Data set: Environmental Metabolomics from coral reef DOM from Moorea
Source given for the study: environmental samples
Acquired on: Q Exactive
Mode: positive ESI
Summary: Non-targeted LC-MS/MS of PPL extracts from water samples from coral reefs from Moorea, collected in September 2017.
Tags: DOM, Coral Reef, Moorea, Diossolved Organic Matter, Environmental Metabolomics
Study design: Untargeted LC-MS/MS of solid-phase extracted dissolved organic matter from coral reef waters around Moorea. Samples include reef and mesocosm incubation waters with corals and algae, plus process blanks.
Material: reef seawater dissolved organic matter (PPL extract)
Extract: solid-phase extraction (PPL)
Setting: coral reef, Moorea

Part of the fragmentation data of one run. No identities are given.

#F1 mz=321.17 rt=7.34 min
MAJOR: 93.070 / 105.070 / 107.086 / 119.086 / 133.101 / 145.101 / 157.102 / 159.117 / 161.096 / 173.096 / 183.117 / 187.112 / 197.133 / 201.092 / 201.128 / 215.107 / 215.143 / 225.128 / 229.123 / 243.138 / 257.154 / 261.149 / 271.133 / 275.164 / 285.149 / 289.144 / 303.159 / 321.170

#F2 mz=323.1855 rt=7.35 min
MAJOR: 105.070 / 107.086 / 109.065 / 119.086 / 131.086 / 133.101 / 143.086 / 145.101 / 157.101 / 159.117 / 171.117 / 175.112 / 185.097 / 185.133 / 203.107 / 217.122 / 227.144 / 231.101 / 245.117 / 245.154 / 255.138 / 263.128 / 273.149 / 287.165 / 291.124 / 305.139 / 305.175 / 323.185

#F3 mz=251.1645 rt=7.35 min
MINOR: 131.086 / 145.101 / 177.128 / 191.143 / 251.164
MAJOR: 173.133 / 219.138

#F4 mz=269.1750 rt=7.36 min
MINOR: 131.086 / 145.101 / 177.128 / 191.143 / 251.164
MAJOR: 173.133 / 219.138

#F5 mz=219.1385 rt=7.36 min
MINOR: 105.070 / 107.086 / 117.070 / 119.086 / 133.101 / 147.117 / 158.109 / 159.044 / 159.081 / 159.117 / 177.091 / 191.143 / 201.128 / 203.143
MAJOR: 131.086 / 145.101 / 173.133 / 219.139

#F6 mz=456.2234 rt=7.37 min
MAJOR: 93.070 / 99.044 / 101.060 / 123.080 / 135.081 / 159.117 / 215.107 / 241.123 / 245.117 / 269.117 / 283.133 / 287.128 / 301.143 / 311.127 / 315.122 / 315.159 / 329.139 / 343.154 / 347.150 / 357.134 / 361.165 / 371.147 / 375.183 / 379.181 / 389.158 / 403.172 / 407.173 / 421.188

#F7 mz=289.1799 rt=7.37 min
MINOR: 85.065 / 98.984 / 105.070 / 115.076 / 119.086 / 133.101 / 143.086 / 145.101 / 147.081 / 155.086 / 157.101 / 159.117 / 161.096 / 173.096 / 183.117 / 187.112 / 187.148 / 196.125 / 197.133 / 213.128 / 215.143 / 239.144 / 271.170 / 289.180
MAJOR: 169.101 / 211.149 / 229.159 / 257.154

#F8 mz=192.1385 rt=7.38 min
MINOR: 100.076
MAJOR: 119.049 / 192.138

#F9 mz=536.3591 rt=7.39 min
MINOR: 81.070 / 93.070 / 109.065 / 430.332 / 448.343 / 500.338 / 518.349
MAJOR: 110.097 / 536.360

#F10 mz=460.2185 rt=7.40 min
MAJOR: 107.086 / 109.065 / 119.086 / 133.101 / 135.081 / 149.096 / 167.071 / 189.091 / 203.107 / 231.102 / 259.132 / 273.113 / 287.128 / 301.107 / 305.138 / 315.123 / 319.118 / 333.134 / 347.150 / 351.145 / 361.128 / 365.160 / 375.143 / 379.135 / 393.153 / 411.167 / 425.179 / 447.349

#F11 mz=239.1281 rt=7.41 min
MINOR: 83.086 / 93.070 / 105.070 / 109.101 / 111.081 / 125.096 / 137.060 / 137.096 / 147.081 / 151.112 / 179.071 / 189.091 / 193.123 / 197.117 / 221.117 / 221.153
MAJOR: 105.034 / 107.086 / 119.086 / 123.081 / 133.101 / 151.076 / 161.096 / 163.076 / 165.091 / 179.107 / 207.102 / 239.126

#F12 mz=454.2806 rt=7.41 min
MINOR: 81.070 / 91.054 / 93.070 / 98.060 / 99.044 / 107.086 / 117.070 / 119.086 / 133.101 / 147.117 / 181.123 / 192.102 / 212.129 / 224.129 / 372.219 / 386.234 / 454.277
MAJOR: 109.065 / 121.065 / 135.081 / 163.076 / 165.128 / 175.112 / 192.139 / 193.123 / 210.149 / 404.244 / 422.255

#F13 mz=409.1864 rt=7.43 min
MAJOR: 81.070 / 93.070 / 95.049 / 95.086 / 107.086 / 119.086 / 131.086 / 133.102 / 135.081 / 145.102 / 157.101 / 169.102 / 187.112 / 211.112 / 215.107 / 225.128 / 229.123 / 239.108 / 243.139 / 253.124 / 271.134 / 285.149 / 299.128 / 313.143 / 331.154 / 359.149 / 377.160 / 409.184

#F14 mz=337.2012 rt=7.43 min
MINOR: 107.086 / 119.086 / 123.081 / 123.117 / 129.055 / 145.102 / 157.101 / 161.096 / 171.117 / 175.112 / 189.128 / 199.112 / 203.107 / 207.138 / 213.128 / 217.123 / 227.143 / 231.138 / 245.118 / 259.133 / 287.128 / 305.175 / 319.154 / 319.228
MAJOR: 97.029 / 151.076 / 235.133 / 337.201

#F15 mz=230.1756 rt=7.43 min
MINOR: 81.070 / 93.070 / 95.086 / 97.065 / 107.086 / 152.116 / 152.144 / 153.128 / 163.112 / 170.154 / 180.139
MAJOR: 135.117 / 198.149

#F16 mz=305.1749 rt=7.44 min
MINOR: 81.070 / 105.070 / 107.086 / 119.086 / 133.102 / 159.081 / 159.117 / 195.118 / 199.112 / 259.170 / 273.149
MAJOR: 131.086 / 143.086 / 145.101 / 147.081 / 157.102 / 171.117 / 185.096 / 185.133 / 199.148 / 205.098 / 209.133 / 213.128 / 227.144 / 245.153 / 255.138 / 287.165 / 305.175

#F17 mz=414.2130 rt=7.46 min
MAJOR: 107.086 / 213.127 / 217.123 / 227.108 / 241.123 / 245.118 / 255.139 / 259.133 / 269.118 / 273.149 / 277.144 / 287.128 / 287.164 / 291.159 / 301.143 / 305.139 / 319.154 / 329.138 / 333.133 / 333.170 / 337.165 / 347.150 / 347.187 / 361.165 / 365.123 / 365.160 / 379.175 / 397.188

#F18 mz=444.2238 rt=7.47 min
MAJOR: 93.070 / 109.065 / 173.096 / 211.113 / 215.107 / 229.122 / 233.118 / 257.118 / 271.133 / 275.128 / 285.112 / 289.144 / 299.128 / 303.123 / 317.139 / 331.154 / 335.150 / 345.134 / 349.128 / 349.165 / 359.149 / 363.145 / 367.178 / 377.161 / 391.174 / 395.133 / 395.176 / 409.189

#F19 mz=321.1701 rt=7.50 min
MAJOR: 81.070 / 95.086 / 105.070 / 107.086 / 119.086 / 121.101 / 143.086 / 145.102 / 157.102 / 159.117 / 171.117 / 173.097 / 173.133 / 183.117 / 187.112 / 197.133 / 201.092 / 201.128 / 215.143 / 225.128 / 229.123 / 243.138 / 261.149 / 275.164 / 289.144 / 303.159 / 303.195 / 321.173

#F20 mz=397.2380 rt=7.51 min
MINOR: 81.070 / 105.070 / 119.086 / 121.101 / 123.081 / 131.086 / 133.101 / 135.081 / 143.086 / 145.101 / 147.081 / 151.076 / 157.101 / 159.081 / 161.096 / 165.091 / 171.117 / 173.133 / 177.091 / 189.128 / 199.112 / 207.138 / 213.128 / 217.123 / 221.154 / 242.130 / 379.227
MAJOR: 397.238

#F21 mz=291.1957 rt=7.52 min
MINOR: 81.070 / 93.070 / 95.086 / 105.070 / 109.101 / 115.075 / 131.086 / 135.117 / 143.086 / 159.117 / 185.133 / 197.133 / 199.148 / 203.107 / 223.148 / 231.175 / 273.185 / 291.195
MAJOR: 107.086 / 119.086 / 121.101 / 133.101 / 145.101 / 157.101 / 171.117 / 213.164 / 241.159 / 259.169

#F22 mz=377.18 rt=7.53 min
MAJOR: 87.044 / 93.070 / 95.086 / 101.060 / 105.070 / 107.086 / 109.101 / 119.086 / 131.086 / 143.086 / 145.101 / 155.071 / 157.102 / 159.117 / 169.102 / 171.117 / 183.117 / 185.133 / 195.959 / 197.133 / 199.112 / 225.129 / 271.134 / 299.128 / 299.164 / 327.160 / 345.176 / 359.186

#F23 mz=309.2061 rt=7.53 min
MINOR: 95.086 / 135.117 / 143.086 / 161.096 / 163.112 / 179.107 / 231.175 / 291.195
MAJOR: 81.070 / 93.070 / 105.070 / 107.086 / 115.076 / 119.086 / 121.101 / 131.086 / 133.101 / 145.101 / 157.101 / 159.117 / 171.117 / 197.133 / 199.148 / 213.164 / 223.149 / 241.159 / 259.169 / 273.185

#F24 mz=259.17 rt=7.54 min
MINOR: 81.070 / 93.070 / 95.086 / 105.070 / 107.086 / 119.086 / 121.101 / 131.086 / 133.102 / 143.086 / 159.117 / 171.117 / 183.117 / 185.097 / 197.133 / 199.113 / 203.107 / 213.128 / 223.149 / 227.144 / 231.175
MAJOR: 145.101 / 157.102 / 185.133 / 199.148 / 213.164 / 241.159 / 259.170

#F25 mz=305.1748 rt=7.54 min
MINOR: 105.070 / 107.086 / 145.101 / 161.096 / 185.096 / 231.138
MAJOR: 81.070 / 95.086 / 109.065 / 119.086 / 131.086 / 143.086 / 147.081 / 157.101 / 159.081 / 171.117 / 185.133 / 195.117 / 199.148 / 209.133 / 213.128 / 227.143 / 237.128 / 245.154 / 255.138 / 273.149 / 287.164 / 305.175

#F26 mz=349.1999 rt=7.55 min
MINOR: 81.070 / 105.070 / 107.086 / 109.065 / 109.101 / 119.086 / 143.086 / 145.102 / 157.101 / 159.117 / 171.117 / 173.096 / 183.117 / 197.133 / 201.128 / 211.112 / 215.107 / 225.128 / 229.123 / 243.138 / 271.133 / 289.144 / 303.159 / 313.180 / 317.139 / 331.154 / 331.191
MAJOR: 349.200

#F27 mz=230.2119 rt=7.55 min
MINOR: 79.055 / 85.101 / 93.070 / 97.065 / 100.076 / 107.086 / 109.101 / 111.081 / 111.117 / 114.091 / 123.117 / 125.096 / 137.133 / 139.112 / 149.133 / 153.128 / 181.123 / 213.185 / 230.212
MAJOR: 81.070 / 83.086 / 95.086 / 97.101 / 121.101 / 135.117 / 177.164 / 195.175 / 212.201

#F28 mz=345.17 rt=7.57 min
MINOR: 81.070 / 93.070 / 95.086 / 105.070 / 107.086 / 109.102 / 119.086 / 121.065 / 131.086 / 133.102 / 143.086 / 145.101 / 147.081 / 157.102 / 159.081 / 161.097 / 171.117 / 173.096 / 175.076 / 175.112 / 179.069 / 201.128 / 283.207 / 285.149 / 299.164 / 317.066 / 327.159
MAJOR: 345.169

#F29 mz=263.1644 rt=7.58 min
MINOR: 81.070 / 105.070 / 107.086 / 119.086 / 131.086 / 133.102 / 135.081 / 143.086 / 145.101 / 147.081 / 157.102 / 159.117 / 161.096 / 171.117 / 175.112 / 185.096 / 185.132 / 189.091 / 189.128 / 191.071 / 203.071 / 203.143 / 217.123 / 231.101 / 245.117 / 245.154
MAJOR: 203.107 / 263.164

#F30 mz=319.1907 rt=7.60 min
MINOR: 173.096 / 185.133 / 245.117 / 301.144 / 301.216
MAJOR: 81.070 / 93.070 / 95.049 / 95.086 / 105.070 / 107.086 / 109.065 / 109.101 / 119.086 / 121.101 / 123.117 / 131.086 / 133.101 / 145.101 / 155.071 / 157.102 / 159.117 / 165.128 / 171.117 / 179.071 / 213.128 / 301.180 / 319.191

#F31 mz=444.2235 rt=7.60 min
MAJOR: 147.081 / 173.097 / 201.092 / 215.108 / 219.101 / 229.123 / 239.109 / 257.118 / 261.112 / 271.133 / 275.128 / 285.113 / 289.144 / 299.128 / 303.123 / 317.139 / 331.154 / 335.113 / 335.149 / 345.133 / 349.128 / 349.166 / 359.149 / 363.144 / 377.160 / 395.132 / 395.175 / 409.188

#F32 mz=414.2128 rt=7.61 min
MAJOR: 119.086 / 157.101 / 199.112 / 213.127 / 217.123 / 227.108 / 241.123 / 245.118 / 259.133 / 269.118 / 273.149 / 287.128 / 301.143 / 305.139 / 315.123 / 319.154 / 329.138 / 329.176 / 333.133 / 333.170 / 337.165 / 347.149 / 347.187 / 351.181 / 361.166 / 365.160 / 379.175 / 397.189

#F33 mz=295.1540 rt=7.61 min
MAJOR: 93.070 / 95.086 / 105.070 / 107.086 / 119.086 / 131.086 / 133.101 / 143.086 / 145.101 / 147.081 / 147.117 / 149.096 / 157.101 / 159.117 / 161.096 / 171.117 / 175.076 / 175.112 / 189.091 / 189.128 / 199.112 / 203.107 / 217.123 / 235.133 / 245.117 / 263.128 / 277.144 / 295.154

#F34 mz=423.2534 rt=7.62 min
MINOR: 81.070 / 93.070 / 105.070 / 107.086 / 109.065 / 119.086 / 121.101 / 123.081 / 131.086 / 133.102 / 143.086 / 145.101 / 151.076 / 157.101 / 159.081 / 159.117 / 165.091 / 169.101 / 171.117 / 183.117 / 187.112 / 197.097 / 197.133 / 203.144 / 215.107 / 225.128 / 243.139
MAJOR: 423.253

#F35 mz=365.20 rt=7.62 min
MAJOR: 81.070 / 93.070 / 95.086 / 105.070 / 107.086 / 109.101 / 119.086 / 121.101 / 133.101 / 145.101 / 157.101 / 159.117 / 169.101 / 171.117 / 183.117 / 199.112 / 211.148 / 227.108 / 241.123 / 259.169 / 269.154 / 273.149 / 277.180 / 287.165 / 301.180 / 315.159 / 347.186 / 365.196

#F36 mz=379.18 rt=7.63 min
MAJOR: 81.070 / 93.070 / 105.070 / 107.086 / 109.101 / 119.086 / 121.101 / 131.086 / 133.101 / 135.081 / 143.086 / 145.101 / 157.102 / 159.117 / 161.096 / 171.117 / 185.096 / 185.133 / 197.133 / 199.112 / 227.108 / 241.123 / 255.138 / 259.133 / 269.117 / 273.149 / 287.128 / 301.143

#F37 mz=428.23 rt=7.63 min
MAJOR: 95.086 / 107.086 / 119.086 / 157.101 / 187.112 / 191.071 / 199.112 / 225.128 / 243.138 / 255.139 / 261.149 / 271.133 / 273.149 / 283.134 / 287.164 / 301.144 / 315.159 / 319.117 / 333.133 / 333.170 / 343.154 / 347.186 / 361.165 / 361.203 / 375.181 / 379.138 / 379.176 / 393.193

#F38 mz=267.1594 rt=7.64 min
MINOR: 93.070 / 95.086 / 105.070 / 107.086 / 111.081 / 119.086 / 123.081 / 133.101 / 139.076 / 145.101 / 147.081 / 147.117 / 151.076 / 151.112 / 161.097 / 161.133 / 175.076 / 175.112 / 189.092 / 207.102 / 249.149
MAJOR: 97.065 / 189.128 / 193.123 / 207.138 / 217.123 / 235.133 / 267.160

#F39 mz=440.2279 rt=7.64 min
MINOR: 81.070 / 95.086 / 109.065 / 133.101 / 229.123 / 363.181
MAJOR: 107.086 / 109.101 / 123.081 / 145.101 / 173.096 / 285.149 / 295.133 / 299.164 / 313.143 / 327.159 / 331.155 / 345.133 / 345.170 / 355.154 / 359.187 / 373.165 / 387.179 / 391.137 / 391.180 / 405.193 / 423.209 / 440.228

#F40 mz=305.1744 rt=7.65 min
MINOR: 81.070 / 93.070 / 133.101 / 173.096 / 209.133 / 245.117
MAJOR: 107.086 / 109.101 / 119.086 / 131.086 / 143.086 / 145.101 / 157.101 / 159.081 / 159.117 / 171.117 / 185.096 / 185.133 / 199.112 / 199.149 / 213.128 / 227.143 / 245.154 / 255.139 / 259.169 / 273.149 / 287.164 / 305.175

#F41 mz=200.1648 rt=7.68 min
MINOR: 79.055 / 83.086 / 91.054 / 93.070 / 97.065 / 99.081 / 105.070 / 107.086 / 119.086 / 121.101 / 123.117 / 137.133 / 183.138 / 200.165
MAJOR: 81.070 / 85.065 / 95.086 / 147.117 / 165.128

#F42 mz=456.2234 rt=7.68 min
MAJOR: 95.050 / 99.044 / 173.096 / 189.092 / 203.107 / 215.108 / 227.108 / 241.123 / 269.118 / 283.133 / 287.128 / 295.129 / 297.148 / 301.143 / 311.128 / 315.126 / 329.139 / 343.154 / 347.150 / 357.133 / 361.165 / 371.149 / 375.143 / 389.158 / 403.169 / 407.174 / 421.183 / 439.197

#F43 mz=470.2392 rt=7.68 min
MAJOR: 95.049 / 99.044 / 133.102 / 157.101 / 199.112 / 203.107 / 241.124 / 255.138 / 283.142 / 301.144 / 315.159 / 325.144 / 329.139 / 343.154 / 343.192 / 357.170 / 361.126 / 361.164 / 371.149 / 375.138 / 375.185 / 385.165 / 403.178 / 417.188 / 421.147 / 421.187 / 435.206 / 447.347

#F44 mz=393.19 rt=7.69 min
MAJOR: 93.070 / 95.086 / 105.070 / 109.065 / 109.101 / 119.086 / 133.101 / 145.101 / 157.102 / 159.117 / 171.117 / 173.096 / 183.117 / 195.117 / 213.128 / 227.107 / 241.123 / 255.139 / 269.153 / 283.134 / 297.149 / 301.144 / 315.160 / 329.110 / 343.155 / 375.180 / 375.273 / 393.190

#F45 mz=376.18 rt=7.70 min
MINOR: 119.087 / 189.092 / 207.102 / 217.087 / 221.117 / 235.096 / 249.112 / 267.122 / 277.108 / 281.140 / 295.119 / 309.134 / 327.145
MAJOR: 340.202 / 376.178

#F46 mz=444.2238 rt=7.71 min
MAJOR: 107.086 / 119.086 / 145.102 / 173.096 / 215.108 / 217.123 / 229.123 / 243.102 / 257.118 / 261.112 / 271.133 / 275.128 / 285.112 / 289.108 / 289.144 / 299.128 / 303.123 / 317.138 / 331.154 / 335.149 / 345.134 / 349.165 / 359.149 / 363.144 / 367.178 / 377.160 / 395.173 / 409.187

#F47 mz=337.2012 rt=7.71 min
MINOR: 93.070 / 105.070 / 107.086 / 119.086 / 121.101 / 123.081 / 133.102 / 143.086 / 145.102 / 157.102 / 159.117 / 161.096 / 163.112 / 171.117 / 175.112 / 189.128 / 199.112 / 207.138 / 213.128 / 217.123 / 231.139 / 245.117 / 259.133 / 319.155
MAJOR: 97.029 / 151.076 / 235.133 / 337.201

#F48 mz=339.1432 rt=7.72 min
MINOR: 81.070 / 93.070 / 95.086 / 105.070 / 107.086 / 109.101 / 119.086 / 121.101 / 129.055 / 133.101 / 145.101 / 151.076 / 159.117 / 183.117 / 187.112 / 189.091 / 201.091 / 201.128 / 205.086 / 215.143 / 225.128 / 229.123 / 243.139 / 247.133 / 261.149 / 289.143 / 321.170
MAJOR: 339.142

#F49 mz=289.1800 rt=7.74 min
MINOR: 105.070 / 115.076 / 119.086 / 131.086 / 133.101 / 143.086 / 145.101 / 155.086 / 157.101 / 159.117 / 161.096 / 171.117 / 173.096 / 183.117 / 187.112 / 187.148 / 196.125 / 197.133 / 213.128 / 221.133 / 227.143 / 271.169 / 289.180
MAJOR: 169.101 / 211.148 / 229.159 / 239.143 / 257.154

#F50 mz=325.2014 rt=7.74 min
MINOR: 81.070 / 97.065 / 105.070 / 107.086 / 109.065 / 115.075 / 119.086 / 129.091 / 133.101 / 145.101 / 147.081 / 157.086 / 157.101 / 159.117 / 187.112 / 187.148 / 196.125 / 227.143 / 271.169
MAJOR: 125.060 / 143.071 / 169.101 / 197.133 / 211.148 / 213.128 / 229.159 / 239.143 / 257.154

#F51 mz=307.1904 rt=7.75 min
MINOR: 81.070 / 105.070 / 107.086 / 109.065 / 119.086 / 121.101 / 125.060 / 127.076 / 133.101 / 143.070 / 149.096 / 155.086 / 157.101 / 169.101 / 171.117 / 173.096 / 175.112 / 187.112 / 199.112 / 211.148 / 221.133 / 229.159 / 289.180 / 307.190
MAJOR: 197.133 / 215.143 / 239.143 / 257.154
